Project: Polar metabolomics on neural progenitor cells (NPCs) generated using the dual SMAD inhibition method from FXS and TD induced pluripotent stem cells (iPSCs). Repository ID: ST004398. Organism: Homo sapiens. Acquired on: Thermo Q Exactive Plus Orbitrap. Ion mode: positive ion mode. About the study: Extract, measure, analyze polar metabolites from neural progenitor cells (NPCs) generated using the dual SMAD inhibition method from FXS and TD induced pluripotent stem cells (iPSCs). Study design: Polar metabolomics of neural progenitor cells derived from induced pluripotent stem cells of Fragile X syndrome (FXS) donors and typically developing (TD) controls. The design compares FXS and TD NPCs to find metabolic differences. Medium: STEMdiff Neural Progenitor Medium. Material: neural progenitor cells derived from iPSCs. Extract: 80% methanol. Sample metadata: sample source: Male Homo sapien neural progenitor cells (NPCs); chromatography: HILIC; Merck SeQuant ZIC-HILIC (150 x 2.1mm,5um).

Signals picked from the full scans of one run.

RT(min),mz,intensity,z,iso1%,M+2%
4.39,150.055,8.8e4,-,-,-
4.39,161.111,7.9e4,-,-,-
4.39,174.076,7.4e4,-,-,-
4.41,357.170,2.3e5,-,-,-
4.41,160.097,1.4e5,-,-,-
4.41,116.034,1.2e5,-,-,-
4.41,227.085,1.2e5,-,-,-
4.41,188.093,1.0e5,-,-,-
4.41,212.164,8.7e4,-,-,-
4.41,199.170,6.5e4,-,-,-
4.41,345.077,5.9e4,-,-,-
4.41,399.236,5.7e4,-,-,-
4.43,245.136,5.4e5,-,-,-
4.43,134.118,5.1e5,-,-,-
4.43,245.118,3.0e5,-,-,-
4.43,137.082,2.9e5,-,-,-
4.43,261.110,2.8e5,-,-,-
4.43,323.095,2.4e5,-,-,-
4.43,100.051,2.2e5,-,-,-
4.43,154.097,1.7e5,-,-,-
4.43,218.541,1.7e5,-,-,-
4.43,461.211,1.6e5,-,-,-
4.43,156.102,1.4e5,-,-,-
4.43,87.056,1.4e5,-,-,-
4.43,164.093,1.3e5,-,-,-
4.43,156.138,1.1e5,-,-,-
4.43,160.043,1.0e5,-,-,-
4.43,447.214,1.0e5,-,-,-
4.43,228.103,9.5e4,-,-,-
4.43,200.237,9.2e4,-,-,-
4.43,158.118,8.9e4,-,-,-
4.43,177.113,8.6e4,-,-,-
4.43,168.113,8.2e4,-,-,-
4.43,567.183,8.1e4,-,-,-
4.43,243.097,7.8e4,-,-,-
4.43,118.069,7.5e4,-,-,-
4.43,103.087,7.3e4,-,-,-
4.43,126.091,6.9e4,-,-,-
4.43,298.096,6.8e4,-,-,-
4.43,226.180,5.8e4,-,-,-
4.46,72.081,5.8e5,-,-,-
4.46,333.334,4.4e5,-,-,-
4.46,113.071,3.7e5,-,-,-
4.46,85.077,3.4e5,-,-,-
4.46,223.154,2.4e5,-,-,-
4.46,163.098,1.9e5,-,-,-
4.46,150.103,1.7e5,-,-,-
4.46,134.071,1.4e5,-,-,-
4.46,96.056,1.4e5,-,-,-
4.46,137.071,1.4e5,-,-,-
4.46,488.186,1.3e5,-,-,-
4.46,129.066,1.1e5,-,-,-
4.46,135.067,1.1e5,-,-,-
4.46,99.067,8.3e4,-,-,-
4.46,485.191,8.2e4,-,-,-
4.46,153.102,7.6e4,-,-,-
4.46,209.138,7.3e4,-,-,-
4.46,204.138,5.8e4,-,-,-
4.48,220.012,1.3e5,-,-,-
4.48,137.059,9.2e4,-,-,-
4.48,101.035,8.4e4,-,-,-
4.48,101.060,8.1e4,-,-,-
4.48,118.123,7.6e4,-,-,-
4.48,154.086,6.8e4,-,-,-
4.48,111.067,6.2e4,-,-,-
4.48,469.196,6.1e4,-,-,-
4.48,218.103,4.6e4,-,-,-
4.51,221.115,5.1e5,-,-,-
4.51,220.104,3.4e5,-,-,-
4.51,346.073,2.6e5,-,-,-
4.51,100.040,2.0e5,-,-,-
4.51,98.024,1.8e5,-,-,-
4.51,221.713,1.7e5,-,-,-
4.51,185.100,1.6e5,-,-,-
4.51,72.045,1.2e5,-,-,-
4.51,259.190,1.1e5,-,-,-
4.51,204.123,9.7e4,-,-,-
4.51,291.172,8.3e4,-,-,-
4.51,155.107,7.6e4,-,-,-
4.51,155.082,7.5e4,-,-,-
4.51,182.056,7.0e4,-,-,-
4.53,178.053,3.6e5,-,-,-
4.53,115.087,2.9e5,-,-,-
4.53,369.149,2.6e5,-,-,-
4.53,335.174,2.0e5,-,-,-
4.53,149.082,2.0e5,-,-,-
4.53,267.077,1.5e5,-,-,-
4.53,217.105,1.4e5,-,-,-
4.53,123.092,1.3e5,-,-,-
4.53,265.176,1.0e5,-,-,-
4.53,279.101,9.8e4,-,-,-
4.53,305.157,9.0e4,-,-,-
4.53,149.096,8.6e4,-,-,-
4.53,83.086,8.5e4,-,-,-
4.53,227.125,7.2e4,-,-,-
4.53,103.076,7.0e4,-,-,-
4.53,176.093,7.0e4,-,-,-
4.53,122.060,6.2e4,-,-,-
4.53,424.050,5.6e4,-,-,-
4.53,338.341,5.1e4,-,-,-
